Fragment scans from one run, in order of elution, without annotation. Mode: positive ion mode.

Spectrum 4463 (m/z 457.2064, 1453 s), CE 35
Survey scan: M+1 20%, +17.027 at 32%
strong, 10-100% at m/z 191.2180	209.0471	421.0363	438.9496.
weak, 0-10% at m/z 403.0605.

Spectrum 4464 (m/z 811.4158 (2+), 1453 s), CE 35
strong, 10-100% at m/z 679.8235	680.5279	722.6495	736.6143	737.4479	787.8200	788.5302	1164.5063.
weak, 0-10% at m/z 1065.4993	1165.5879.

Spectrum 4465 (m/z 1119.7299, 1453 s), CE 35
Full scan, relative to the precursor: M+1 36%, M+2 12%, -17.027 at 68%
strong, 10-100% at m/z 406.3734	658.8207	830.6888	895.3420	905.0513	955.8804	1006.5677	1014.5433	1083.2635	1100.9923.

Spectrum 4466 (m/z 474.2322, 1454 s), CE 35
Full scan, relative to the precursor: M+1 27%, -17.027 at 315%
strong, 10-100% at m/z 304.0147	393.4177	401.2658	405.7590	428.0291	438.6517	456.4473	457.3772	458.1561	464.7255.

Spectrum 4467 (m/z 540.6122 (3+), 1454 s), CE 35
strong, 10-100% at m/z 234.2137	461.6005	474.3484	483.9403	491.1209	535.1158	736.3569	809.0885.
weak, 0-10% at m/z 394.9909	523.2333.

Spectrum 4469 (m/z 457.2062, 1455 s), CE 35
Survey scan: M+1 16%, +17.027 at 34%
strong, 10-100% at m/z 191.2218	209.0208	421.0082	438.9350.
weak, 0-10% at m/z 133.1732	403.0331	420.3864.

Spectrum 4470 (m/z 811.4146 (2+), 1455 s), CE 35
strong, 10-100% at m/z 666.0082	680.0840	680.9670	722.6911	736.5876	737.4749	788.4707	1164.5342	1165.6047.
weak, 0-10% at m/z 787.8476.

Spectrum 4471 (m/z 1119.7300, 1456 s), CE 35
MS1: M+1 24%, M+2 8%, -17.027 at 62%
strong, 10-100% at m/z 599.5837	723.8353	750.8396	895.2550	983.2747	998.0269	1009.0449	1056.3379	1060.0908	1073.8578.

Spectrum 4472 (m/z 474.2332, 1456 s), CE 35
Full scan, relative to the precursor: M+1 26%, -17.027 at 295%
strong, 10-100% at m/z 260.8997	292.1046	301.9699	331.7843	386.1348	400.0585	415.3457	442.8969	455.7420	457.2985.

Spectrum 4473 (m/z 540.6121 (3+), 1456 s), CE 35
strong, 10-100% at m/z 309.7979	438.1590	454.4010	455.2615	497.3448	522.0596	523.0402	585.2476	718.3330	969.3448.

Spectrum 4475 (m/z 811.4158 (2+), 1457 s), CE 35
strong, 10-100% at m/z 666.0845	680.0938	681.0103	722.6436	736.3389	736.9969	788.1315	793.2532	1164.5101	1165.5901.

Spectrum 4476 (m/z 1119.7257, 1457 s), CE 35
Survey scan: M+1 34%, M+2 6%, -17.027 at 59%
strong, 10-100% at m/z 423.9536	649.5800	880.9983	910.5963	957.2677	1061.5427	1101.3633	1103.5217.

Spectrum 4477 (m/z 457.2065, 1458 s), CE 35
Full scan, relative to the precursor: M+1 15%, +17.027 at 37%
strong, 10-100% at m/z 191.0699	209.0290	421.2397	439.0189.
weak, 0-10% at m/z 336.8130	390.8035	399.3155	414.2781	447.9955.

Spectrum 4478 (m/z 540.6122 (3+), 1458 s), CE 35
strong, 10-100% at m/z 376.3718	377.9534	440.0049	491.4943	509.4643	522.3204	523.3742	524.7204	705.4312	717.7729.

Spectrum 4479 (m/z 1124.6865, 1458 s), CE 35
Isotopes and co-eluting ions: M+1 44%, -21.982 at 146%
strong, 10-100% at m/z 1065.5840	1066.6237	1105.6678	1106.6218.
weak, 0-10% at m/z 994.5469	995.5498	1037.6576	1038.7198	1095.6373	1096.6431.

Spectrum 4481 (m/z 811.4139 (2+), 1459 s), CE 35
strong, 10-100% at m/z 666.1517	680.1337	722.7419	736.6091	737.4107	788.6003	1164.5149	1165.5659.
weak, 0-10% at m/z 787.8106	793.2349.

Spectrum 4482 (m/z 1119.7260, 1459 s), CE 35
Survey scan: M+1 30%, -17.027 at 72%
strong, 10-100% at m/z 431.2681	673.4027	879.4990	939.1073	957.2114	972.6628	1030.6409	1073.0878	1097.9644	1101.1343.

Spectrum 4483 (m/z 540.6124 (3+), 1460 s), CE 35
strong, 10-100% at m/z 310.0891	371.8655	422.3381	448.2568	469.1761	505.2677	522.0953	523.4301	585.1292	586.4029.

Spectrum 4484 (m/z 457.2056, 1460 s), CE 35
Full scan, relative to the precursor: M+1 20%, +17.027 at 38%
strong, 10-100% at m/z 133.0831	191.1110	209.0418	420.7908	439.0309.
weak, 0-10% at m/z 337.0917	341.2019	342.0177	391.8116	416.1655.

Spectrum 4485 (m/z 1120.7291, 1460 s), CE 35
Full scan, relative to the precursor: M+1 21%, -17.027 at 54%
strong, 10-100% at m/z 626.0826	651.7756	811.1184	879.3611	890.1561	989.9990	1074.4628	1093.6504	1102.3435	1103.1487.

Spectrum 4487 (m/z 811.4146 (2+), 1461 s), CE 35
strong, 10-100% at m/z 666.2057	680.2104	680.9601	723.1054	736.6588	737.4656	788.8130	1164.5651	1165.5459.
weak, 0-10% at m/z 793.5662.

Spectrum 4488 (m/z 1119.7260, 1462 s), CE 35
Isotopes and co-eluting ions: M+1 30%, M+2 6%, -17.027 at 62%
strong, 10-100% at m/z 622.7588	654.2795	727.4208	822.1448	892.5599	919.4263	988.0514	1007.4839	1074.8743.
weak, 0-10% at m/z 972.1428.

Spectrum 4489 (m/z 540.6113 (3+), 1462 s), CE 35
strong, 10-100% at m/z 310.2644	377.9565	424.2465	439.7772	448.2014	507.2333	523.3633	628.2095	768.6716	808.5482.

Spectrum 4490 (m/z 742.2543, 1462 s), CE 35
strong, 10-100% at m/z 339.1033	500.9471	530.9813	693.2881.
weak, 0-10% at m/z 369.1100	599.6586	600.4319	607.4031	709.9250	724.3792.

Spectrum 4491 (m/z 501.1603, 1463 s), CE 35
strong, 10-100% at m/z 177.0574	321.0083	339.0281	372.0627.
weak, 0-10% at m/z 145.0770	243.0680	483.2298.

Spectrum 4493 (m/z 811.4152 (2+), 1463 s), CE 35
strong, 10-100% at m/z 666.0823	680.0497	680.9992	723.0008	736.3370	737.0275	788.2260	1065.5315	1164.5311	1165.5837.

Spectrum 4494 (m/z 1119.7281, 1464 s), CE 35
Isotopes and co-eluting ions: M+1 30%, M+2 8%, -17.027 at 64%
strong, 10-100% at m/z 504.3480	647.4132	793.9586	802.3485	822.1603	990.3503	1022.1805	1052.7552	1087.2795	1089.3892.

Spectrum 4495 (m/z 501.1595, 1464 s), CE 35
strong, 10-100% at m/z 177.0706	321.1161	339.0460	372.0466.
weak, 0-10% at m/z 145.0558	195.0988	243.0037	261.0024	425.9789	483.2617.

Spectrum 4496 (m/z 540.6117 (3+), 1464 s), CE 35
strong, 10-100% at m/z 335.1285	427.0486	460.3496	476.2646	495.5710	515.2730	518.6602	522.4473	736.6393	868.8828.

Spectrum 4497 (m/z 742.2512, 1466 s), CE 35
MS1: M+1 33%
strong, 10-100% at m/z 338.9334	500.8707	654.9967	683.5787	693.2767	695.0931	727.6942.
weak, 0-10% at m/z 655.9202	678.5082	706.6358.

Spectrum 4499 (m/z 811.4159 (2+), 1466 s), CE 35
strong, 10-100% at m/z 680.1664	681.0115	723.0972	736.6843	737.4757	788.2769	1164.5387	1165.5950.
weak, 0-10% at m/z 666.4946	794.0480.

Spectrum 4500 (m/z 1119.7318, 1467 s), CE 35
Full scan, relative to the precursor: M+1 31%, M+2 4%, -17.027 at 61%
strong, 10-100% at m/z 836.2476	848.4867	895.4659	920.4667	939.4203	957.2430	963.6614	1044.4536	1075.9562	1101.1747.

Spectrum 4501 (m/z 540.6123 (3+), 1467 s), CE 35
strong, 10-100% at m/z 327.1331	345.9358	410.8861	491.4948	493.9120	506.8504	512.1965	522.1794	524.8893	772.9529.

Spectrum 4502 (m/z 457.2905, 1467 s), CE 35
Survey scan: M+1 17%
strong, 10-100% at m/z 209.0844	341.2682	439.1661	440.8925.
weak, 0-10% at m/z 340.1401	377.0262	404.2224	411.0814	411.9018	420.8793.

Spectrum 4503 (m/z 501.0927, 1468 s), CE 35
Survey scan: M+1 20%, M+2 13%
strong, 10-100% at m/z 371.9629.
weak, 0-10% at m/z 243.0627	297.1481	426.0759.

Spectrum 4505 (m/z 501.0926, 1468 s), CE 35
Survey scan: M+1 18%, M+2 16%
strong, 10-100% at m/z 371.9881.
weak, 0-10% at m/z 242.9434	297.0986	426.0944.

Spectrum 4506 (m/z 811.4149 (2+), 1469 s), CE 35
strong, 10-100% at m/z 666.2380	680.1716	681.0275	722.7409	736.6777	737.4594	788.3399	1164.4700	1165.5681.
weak, 0-10% at m/z 793.7535.

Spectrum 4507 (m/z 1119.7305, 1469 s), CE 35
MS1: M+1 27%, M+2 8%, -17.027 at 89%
strong, 10-100% at m/z 667.0496	748.4446	921.4070	1069.3516	1075.3245	1083.4377	1101.3569.

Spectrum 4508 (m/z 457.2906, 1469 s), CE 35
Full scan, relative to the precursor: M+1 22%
strong, 10-100% at m/z 209.1160	341.1265	403.3241	421.0452	438.9908	440.9328.
weak, 0-10% at m/z 281.0993	346.1709	359.3086	428.9361.

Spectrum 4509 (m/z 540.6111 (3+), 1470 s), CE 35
strong, 10-100% at m/z 335.1448	410.8220	440.0593	497.4749	507.8199	523.2247	531.6734	718.0114	736.3768	768.3196.

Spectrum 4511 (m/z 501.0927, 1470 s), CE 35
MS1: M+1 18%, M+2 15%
strong, 10-100% at m/z 371.9689.
weak, 0-10% at m/z 242.9910	426.0310.

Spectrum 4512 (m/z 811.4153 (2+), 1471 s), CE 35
strong, 10-100% at m/z 666.5615	680.1225	736.6378	737.5155	788.5620	1164.5389	1165.4824.
weak, 0-10% at m/z 680.9522	723.1295	787.9197.

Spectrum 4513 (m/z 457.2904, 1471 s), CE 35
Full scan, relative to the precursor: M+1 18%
strong, 10-100% at m/z 245.0616	341.1081	403.0882	421.3039	421.9501	439.1395.
weak, 0-10% at m/z 191.0663	209.1540	386.1347	445.5128.

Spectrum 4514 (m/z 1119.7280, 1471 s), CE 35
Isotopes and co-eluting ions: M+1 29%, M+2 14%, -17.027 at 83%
strong, 10-100% at m/z 344.8868	571.3607	679.3862	821.9402	925.0872	932.8433	1066.1088	1093.0093	1101.1409	1101.8849.

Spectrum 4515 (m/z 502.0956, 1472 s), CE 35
strong, 10-100% at m/z 371.9991	373.0139.
weak, 0-10% at m/z 242.9614	244.0492	297.0225	426.2277	427.0775.

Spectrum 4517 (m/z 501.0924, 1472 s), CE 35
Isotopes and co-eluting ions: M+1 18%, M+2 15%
strong, 10-100% at m/z 371.9907.
weak, 0-10% at m/z 243.0471	426.0717.

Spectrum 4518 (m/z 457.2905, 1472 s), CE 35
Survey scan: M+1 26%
strong, 10-100% at m/z 341.2327	421.1706	439.1046.
weak, 0-10% at m/z 328.1788	348.1695	403.1349	404.0833	428.9794	440.1627	447.7813.

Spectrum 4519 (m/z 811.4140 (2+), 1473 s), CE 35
strong, 10-100% at m/z 679.7597	680.4782	722.7483	736.7211	737.5466	788.2310	1165.5671.
weak, 0-10% at m/z 666.1213	1164.5208	1222.6191.

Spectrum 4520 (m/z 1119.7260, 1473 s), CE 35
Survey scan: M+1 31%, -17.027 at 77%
strong, 10-100% at m/z 391.4508	470.5085	701.7360	751.1297	808.9788	811.0399	925.0219	926.5742	1021.4739	1078.1176.

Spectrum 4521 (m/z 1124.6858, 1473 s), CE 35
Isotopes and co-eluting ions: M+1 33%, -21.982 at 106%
strong, 10-100% at m/z 1065.6993	1066.6515	1105.6959	1106.6581.
weak, 0-10% at m/z 994.6064	995.7048	1037.6428	1038.6057	1095.6208	1096.6383.

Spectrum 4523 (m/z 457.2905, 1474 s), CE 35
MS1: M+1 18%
strong, 10-100% at m/z 341.1060	421.2281	422.0905	439.1308.
weak, 0-10% at m/z 257.0993	337.3969	403.3347	404.4902	440.7841	442.0995.

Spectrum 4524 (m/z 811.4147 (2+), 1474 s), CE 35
strong, 10-100% at m/z 666.1389	680.1633	681.0280	723.2117	736.6912	737.5067	788.4181	1164.6060	1165.5828.
weak, 0-10% at m/z 794.1243.

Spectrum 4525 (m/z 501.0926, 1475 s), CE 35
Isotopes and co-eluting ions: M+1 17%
strong, 10-100% at m/z 371.9812.
weak, 0-10% at m/z 177.1364	242.9919	297.0714	426.0865.

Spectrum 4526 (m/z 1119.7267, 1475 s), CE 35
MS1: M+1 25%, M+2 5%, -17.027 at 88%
strong, 10-100% at m/z 692.3796	705.3724	732.1843	789.0509	894.7859	925.1576	1092.8049	1101.2002.
weak, 0-10% at m/z 758.0079	895.5228.

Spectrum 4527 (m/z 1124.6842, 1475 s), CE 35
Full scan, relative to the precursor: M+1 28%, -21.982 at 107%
strong, 10-100% at m/z 1065.6713	1066.6248	1105.6777	1106.6719.
weak, 0-10% at m/z 994.6799	995.7070	1037.6328	1038.6553	1095.6145	1096.7274.

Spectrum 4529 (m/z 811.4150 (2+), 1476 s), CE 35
strong, 10-100% at m/z 666.0412	680.1054	681.0285	723.0867	736.6339	737.4435	788.5540	1164.6216	1165.5420.
weak, 0-10% at m/z 722.3723.

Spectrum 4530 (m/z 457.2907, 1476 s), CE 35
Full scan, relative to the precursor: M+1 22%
strong, 10-100% at m/z 341.1809	421.1424	439.2216.
weak, 0-10% at m/z 239.1617	295.7108	323.2357	404.0973	411.0485	446.6906	448.6772.

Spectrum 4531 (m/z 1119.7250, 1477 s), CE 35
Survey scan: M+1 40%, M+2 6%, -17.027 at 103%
strong, 10-100% at m/z 465.4848	523.0800	828.3217	895.2294	925.0870	953.6278	1060.0457	1101.2119.
weak, 0-10% at m/z 557.6402	1055.5005.

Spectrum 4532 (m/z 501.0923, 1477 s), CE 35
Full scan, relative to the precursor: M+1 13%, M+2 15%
strong, 10-100% at m/z 372.0235.
weak, 0-10% at m/z 243.0407	426.0990.

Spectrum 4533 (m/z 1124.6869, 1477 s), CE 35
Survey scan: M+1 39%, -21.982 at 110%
strong, 10-100% at m/z 1065.6826	1066.6443	1106.6869.
weak, 0-10% at m/z 864.6274	994.6132	995.6357	1038.6381	1067.5415	1096.7377	1105.6631.

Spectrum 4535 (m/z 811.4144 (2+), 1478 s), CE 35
strong, 10-100% at m/z 666.1562	680.0995	722.6683	736.6234	737.4007	788.1599	1164.6307.
weak, 0-10% at m/z 681.0149	793.3443	1165.5969.

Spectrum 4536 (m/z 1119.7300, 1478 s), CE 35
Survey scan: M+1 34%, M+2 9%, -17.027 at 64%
strong, 10-100% at m/z 602.5447	615.1047	895.2928	925.2771	946.0348	1000.1215	1075.1633	1098.5088	1101.7266.
weak, 0-10% at m/z 683.2242.

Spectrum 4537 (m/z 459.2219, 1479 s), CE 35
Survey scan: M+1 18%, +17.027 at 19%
strong, 10-100% at m/z 193.2348	211.1328	423.0409	440.9792.
weak, 0-10% at m/z 151.1870	187.0096	231.1079	405.2657.

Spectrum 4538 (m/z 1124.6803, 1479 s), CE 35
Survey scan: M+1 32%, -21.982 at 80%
strong, 10-100% at m/z 1065.6210	1066.6052	1105.6641	1106.6570.
weak, 0-10% at m/z 994.5175	995.7017	1037.6835	1038.7617	1095.5750	1096.6174.

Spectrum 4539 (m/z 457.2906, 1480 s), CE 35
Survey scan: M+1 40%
strong, 10-100% at m/z 354.8489	376.2924	427.4370	439.0910	447.7969.
weak, 0-10% at m/z 191.1619	209.2258	357.0691	370.0332	398.1451.

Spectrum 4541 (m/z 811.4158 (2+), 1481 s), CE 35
strong, 10-100% at m/z 666.4841	680.1589	680.9835	722.7435	736.6959	737.4637	788.6185	1164.5549	1165.5630.
weak, 0-10% at m/z 1222.5908.

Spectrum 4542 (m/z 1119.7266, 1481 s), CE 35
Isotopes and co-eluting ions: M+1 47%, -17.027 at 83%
strong, 10-100% at m/z 774.8973	813.0280	895.2367	925.3215	997.3857	1083.3682	1101.2823.
weak, 0-10% at m/z 957.7909.

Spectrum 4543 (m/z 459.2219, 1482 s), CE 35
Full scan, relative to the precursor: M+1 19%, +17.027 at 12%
strong, 10-100% at m/z 175.1952	193.1649	211.1122	423.0626	441.2037.
weak, 0-10% at m/z 230.8343.

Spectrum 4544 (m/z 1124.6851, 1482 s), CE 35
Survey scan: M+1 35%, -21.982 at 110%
strong, 10-100% at m/z 1065.6300	1066.6029	1105.6926	1106.6536.
weak, 0-10% at m/z 863.4674	994.5933	995.6440	1037.6488	1095.6091	1096.7126.

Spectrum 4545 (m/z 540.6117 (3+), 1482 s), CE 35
strong, 10-100% at m/z 439.7202	491.2646	509.7862	680.0526	736.2657	736.8937.
weak, 0-10% at m/z 453.7934	576.5490	583.0711	994.6855.

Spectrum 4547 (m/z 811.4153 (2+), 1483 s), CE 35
strong, 10-100% at m/z 666.0744	679.7228	680.3536	736.6026	737.4515	788.6154	1164.4673.
weak, 0-10% at m/z 723.1110	787.9200	1165.5502.

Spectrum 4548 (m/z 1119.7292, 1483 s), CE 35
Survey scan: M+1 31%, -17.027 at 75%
strong, 10-100% at m/z 358.1049	423.9381	768.4129	817.4259	895.3864	925.5054	992.6044	1004.7090	1083.9551	1101.2966.

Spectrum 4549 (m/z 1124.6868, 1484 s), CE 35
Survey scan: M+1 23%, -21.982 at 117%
strong, 10-100% at m/z 1065.7186	1066.6332	1105.6915	1106.6484.
weak, 0-10% at m/z 994.6382	995.7473	1037.6614	1038.6472	1095.6609	1096.6565.

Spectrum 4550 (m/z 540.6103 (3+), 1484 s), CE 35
strong, 10-100% at m/z 274.6349	341.3128	404.7969	439.9438	452.8262	476.4810	482.3795	497.3265	522.4274	523.2105.

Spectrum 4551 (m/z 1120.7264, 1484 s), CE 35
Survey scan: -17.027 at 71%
strong, 10-100% at m/z 734.1938	863.8470	879.6578	889.4601	932.6354	958.6804	964.5865	989.9355	993.6348	1007.3286.

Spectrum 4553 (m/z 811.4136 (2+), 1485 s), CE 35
strong, 10-100% at m/z 666.1071	680.0742	723.0270	736.5891	737.4869	788.1113	1164.5332	1165.5664.
weak, 0-10% at m/z 681.0509	793.2736.

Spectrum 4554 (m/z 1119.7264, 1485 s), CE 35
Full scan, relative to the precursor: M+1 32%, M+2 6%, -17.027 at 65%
strong, 10-100% at m/z 785.3195	925.4246	957.5042	985.3141	987.9355	1006.2483	1059.2068	1061.1182	1083.4838	1091.4478.

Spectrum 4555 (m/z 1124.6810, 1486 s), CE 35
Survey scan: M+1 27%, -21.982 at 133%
strong, 10-100% at m/z 1065.6714	1066.6481	1105.6731	1106.6791.
weak, 0-10% at m/z 863.4680	994.6177	995.6074	1037.6622	1038.6904	1096.6017.

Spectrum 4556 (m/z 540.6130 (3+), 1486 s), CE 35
strong, 10-100% at m/z 234.2288	305.1395	335.3182	484.2565	509.5480	512.4047	522.2252	522.9420	719.0108	758.7791.

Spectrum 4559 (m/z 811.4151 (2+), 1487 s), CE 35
strong, 10-100% at m/z 679.7573	680.5099	723.0661	736.6483	737.4715	788.2373	1164.5350	1165.5319.
weak, 0-10% at m/z 666.6269	793.3137.

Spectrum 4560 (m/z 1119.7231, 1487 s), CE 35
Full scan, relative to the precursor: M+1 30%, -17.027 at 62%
strong, 10-100% at m/z 368.1172	436.0214	729.3994	794.8665	834.4885	1056.5620	1065.7957	1078.6064	1087.9531	1101.6228.

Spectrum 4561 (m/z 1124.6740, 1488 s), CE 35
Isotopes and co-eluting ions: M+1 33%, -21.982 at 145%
strong, 10-100% at m/z 1065.6495	1066.6331	1105.6310	1106.6135.
weak, 0-10% at m/z 994.5964	995.6741	1037.6619	1038.6527	1095.6382	1096.6700.

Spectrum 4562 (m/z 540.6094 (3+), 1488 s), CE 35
strong, 10-100% at m/z 334.6888	378.6493	379.4733	393.3182	466.1461	492.4052	497.0382	718.0895	718.8444	736.2572.

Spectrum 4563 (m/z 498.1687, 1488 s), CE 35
strong, 10-100% at m/z 219.1193	336.0515	369.0309	381.1273.
weak, 0-10% at m/z 201.1902	207.1988	259.1573	292.1739	461.9616	480.2146.

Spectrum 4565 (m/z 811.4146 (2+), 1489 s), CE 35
strong, 10-100% at m/z 666.1441	679.8045	680.4957	722.7080	736.3324	737.0240	788.1608	1164.5669	1165.6143.
weak, 0-10% at m/z 793.4172.

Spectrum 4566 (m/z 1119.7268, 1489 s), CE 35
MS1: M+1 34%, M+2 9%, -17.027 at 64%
strong, 10-100% at m/z 568.6293	595.3597	691.8581	729.3538	795.0178	1039.4535.
weak, 0-10% at m/z 1083.2703.

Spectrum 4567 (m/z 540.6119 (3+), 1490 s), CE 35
strong, 10-100% at m/z 292.0816	334.7426	485.2678	489.3049	509.3213	510.9296	522.3528	523.5428	717.9401	728.0712.

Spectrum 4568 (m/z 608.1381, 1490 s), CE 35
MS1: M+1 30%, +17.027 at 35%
strong, 10-100% at m/z 395.2043	396.2629.
weak, 0-10% at m/z 363.2630	575.3909.

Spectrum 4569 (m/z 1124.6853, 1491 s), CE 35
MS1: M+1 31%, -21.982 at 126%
strong, 10-100% at m/z 1065.6521	1066.6570	1105.6646	1106.6241.
weak, 0-10% at m/z 994.5547	995.7117	1037.7479	1038.6877	1095.6295	1096.5781.

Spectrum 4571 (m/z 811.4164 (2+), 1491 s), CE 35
strong, 10-100% at m/z 666.1002	680.0981	681.0266	722.6601	736.4367	737.0770	787.7402	788.5174	1164.5410	1165.5730.

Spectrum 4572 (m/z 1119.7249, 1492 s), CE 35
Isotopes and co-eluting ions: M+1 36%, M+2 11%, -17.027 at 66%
strong, 10-100% at m/z 668.9155	729.2896	850.2416	964.8999	1088.8079.
weak, 0-10% at m/z 571.5707.

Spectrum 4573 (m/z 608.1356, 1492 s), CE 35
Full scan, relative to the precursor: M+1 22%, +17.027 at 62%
strong, 10-100% at m/z 395.2347	396.2422.
weak, 0-10% at m/z 195.1020	363.3108	364.1853	381.3028	393.4171	575.1939	576.3427	592.6408.

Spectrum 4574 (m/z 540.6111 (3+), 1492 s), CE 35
strong, 10-100% at m/z 327.3219	367.0035	412.1384	468.7729	480.8665	523.2312	524.9395	718.4677	736.2700	1252.9348.

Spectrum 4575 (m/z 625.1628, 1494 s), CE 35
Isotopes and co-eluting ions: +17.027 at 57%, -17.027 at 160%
strong, 10-100% at m/z 381.2604	395.2537	413.1543	593.2972	607.2480.
weak, 0-10% at m/z 195.1586	448.3330	450.2158	608.2437.

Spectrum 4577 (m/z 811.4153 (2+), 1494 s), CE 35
strong, 10-100% at m/z 666.5643	679.7966	680.4996	723.0562	736.6428	737.4658	788.1693	1164.4606	1165.5514.
weak, 0-10% at m/z 722.2994.

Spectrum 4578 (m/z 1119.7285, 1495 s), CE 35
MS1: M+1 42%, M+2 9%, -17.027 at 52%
strong, 10-100% at m/z 708.0425	729.3777	732.5583	822.5771	875.2872	894.4868	957.6498	988.1119	1065.3013	1097.1931.

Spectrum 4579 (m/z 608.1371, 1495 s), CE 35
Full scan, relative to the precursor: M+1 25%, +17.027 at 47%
strong, 10-100% at m/z 395.2556	396.2535.
weak, 0-10% at m/z 363.2031	364.1589	575.3976	576.3847	593.2440.

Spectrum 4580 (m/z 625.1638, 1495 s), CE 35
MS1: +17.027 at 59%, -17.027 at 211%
strong, 10-100% at m/z 381.2173	395.3056	413.1792	607.2415.
weak, 0-10% at m/z 195.1868	448.4305	450.3001	593.4140	608.3205.

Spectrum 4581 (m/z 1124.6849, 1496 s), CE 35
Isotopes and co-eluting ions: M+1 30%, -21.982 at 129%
strong, 10-100% at m/z 1065.6865	1066.6351	1105.6975	1106.7378.
weak, 0-10% at m/z 994.4973	995.5702	1037.6951	1038.7106	1095.6692	1096.6517.

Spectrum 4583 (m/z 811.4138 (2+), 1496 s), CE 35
strong, 10-100% at m/z 666.2648	680.1794	681.0204	722.7728	736.7050	737.4814	788.6181	1164.5198	1165.5354.
weak, 0-10% at m/z 1222.6193.

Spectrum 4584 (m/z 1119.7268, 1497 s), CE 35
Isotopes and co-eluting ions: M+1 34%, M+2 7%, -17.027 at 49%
strong, 10-100% at m/z 486.1682	637.0090	763.4622	828.3326	865.0791	893.3578	895.3546	957.5511	1075.8887	1083.4473.

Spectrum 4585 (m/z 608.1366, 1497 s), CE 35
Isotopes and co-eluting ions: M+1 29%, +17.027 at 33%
strong, 10-100% at m/z 395.2303	396.2235.
weak, 0-10% at m/z 363.3400	364.2630	397.4266	575.2104	576.2530	591.4074.

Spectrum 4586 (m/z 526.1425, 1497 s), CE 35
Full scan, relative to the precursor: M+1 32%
strong, 10-100% at m/z 160.0705.
weak, 0-10% at m/z 221.1377	307.0982	348.1610	367.1501	378.9524	396.8935	451.1368	494.7508	502.5549.

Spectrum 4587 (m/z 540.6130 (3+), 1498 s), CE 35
strong, 10-100% at m/z 249.3262	309.9430	435.5466	439.9415	491.1255	504.3729	522.0744	717.9821	736.2101	808.6644.

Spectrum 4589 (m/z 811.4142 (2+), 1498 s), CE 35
strong, 10-100% at m/z 666.1696	679.7944	680.4730	722.7585	736.6772	737.5059	788.1375	793.5677	1164.4888	1165.4949.

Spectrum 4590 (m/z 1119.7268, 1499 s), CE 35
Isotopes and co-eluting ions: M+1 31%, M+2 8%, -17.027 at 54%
strong, 10-100% at m/z 647.4302	723.4022	805.4839	893.5259	894.4419	895.0844	900.5549	989.2959	1060.1674	1088.4536.

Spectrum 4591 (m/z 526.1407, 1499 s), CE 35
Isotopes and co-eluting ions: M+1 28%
strong, 10-100% at m/z 160.0841.
weak, 0-10% at m/z 221.1550	274.0100	307.1021	308.1526	348.2447	367.1602	379.0929	396.9871.

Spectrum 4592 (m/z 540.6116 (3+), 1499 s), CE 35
strong, 10-100% at m/z 334.9026	375.7339	411.2177	439.5016	476.1063	483.0793	491.2779	495.8475	736.7635	868.5858.

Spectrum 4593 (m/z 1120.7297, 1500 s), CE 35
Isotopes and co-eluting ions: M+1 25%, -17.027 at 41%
strong, 10-100% at m/z 625.2871	874.7120	950.8031	964.6506	987.9028	989.8657	1077.5925	1084.1858	1088.3798	1092.9581.

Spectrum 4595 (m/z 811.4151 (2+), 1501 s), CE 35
strong, 10-100% at m/z 666.1043	680.0972	680.9274	723.0704	736.6758	737.4731	788.6111	1164.5420	1165.5636.
weak, 0-10% at m/z 1222.6069.

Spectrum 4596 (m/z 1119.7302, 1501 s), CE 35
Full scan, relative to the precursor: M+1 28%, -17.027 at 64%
strong, 10-100% at m/z 362.3845	429.1500	763.5665	798.0116	822.2733	871.6544	957.0863	1024.9211	1057.6826	1101.1472.

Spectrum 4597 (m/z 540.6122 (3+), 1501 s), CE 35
strong, 10-100% at m/z 281.9275	401.3032	420.6515	444.5511	476.2390	494.9998	508.2453	527.3347	532.0367	736.3793.

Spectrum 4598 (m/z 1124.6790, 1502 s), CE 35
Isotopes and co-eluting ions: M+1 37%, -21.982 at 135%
strong, 10-100% at m/z 1065.7230	1066.6333	1105.8635	1106.6704.
weak, 0-10% at m/z 863.7374	864.6364	994.8687	995.7230	1038.6062	1096.5885.

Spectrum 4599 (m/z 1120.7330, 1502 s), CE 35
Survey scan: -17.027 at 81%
strong, 10-100% at m/z 570.6238	777.9382	878.2251	896.5259	902.3826	912.1914	948.7444	989.9752	1088.2206	1093.8473.

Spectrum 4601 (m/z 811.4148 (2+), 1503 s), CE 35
strong, 10-100% at m/z 666.1102	679.7780	680.5787	722.5885	736.3355	737.0005	788.1845	1065.4258	1164.5208	1165.5459.

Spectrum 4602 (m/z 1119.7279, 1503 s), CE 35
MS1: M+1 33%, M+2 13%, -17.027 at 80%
strong, 10-100% at m/z 641.3469	729.1024	759.0247	776.2493	802.5640	829.3641	957.0504	1008.8022	1060.6974	1101.3921.

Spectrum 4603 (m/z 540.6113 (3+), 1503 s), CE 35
strong, 10-100% at m/z 283.8508	378.1990	433.2010	453.7375	480.8399	491.4661	496.9957	523.0752	718.9957	736.8831.

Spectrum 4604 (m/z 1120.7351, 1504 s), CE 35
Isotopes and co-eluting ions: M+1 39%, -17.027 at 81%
strong, 10-100% at m/z 722.3615	766.8523	785.4241	821.8940	912.6991	990.3093	1007.6575	1010.9137	1077.6349	1093.6586.

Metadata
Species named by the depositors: Brassica oleracea var. capitata
Acquired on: LTQ-FT (Thermo Fisher Scientific)
Sample: tissue: leaf; organism: Brassica oleracea var. capitata; cultivar: Kinkei201gou
Study: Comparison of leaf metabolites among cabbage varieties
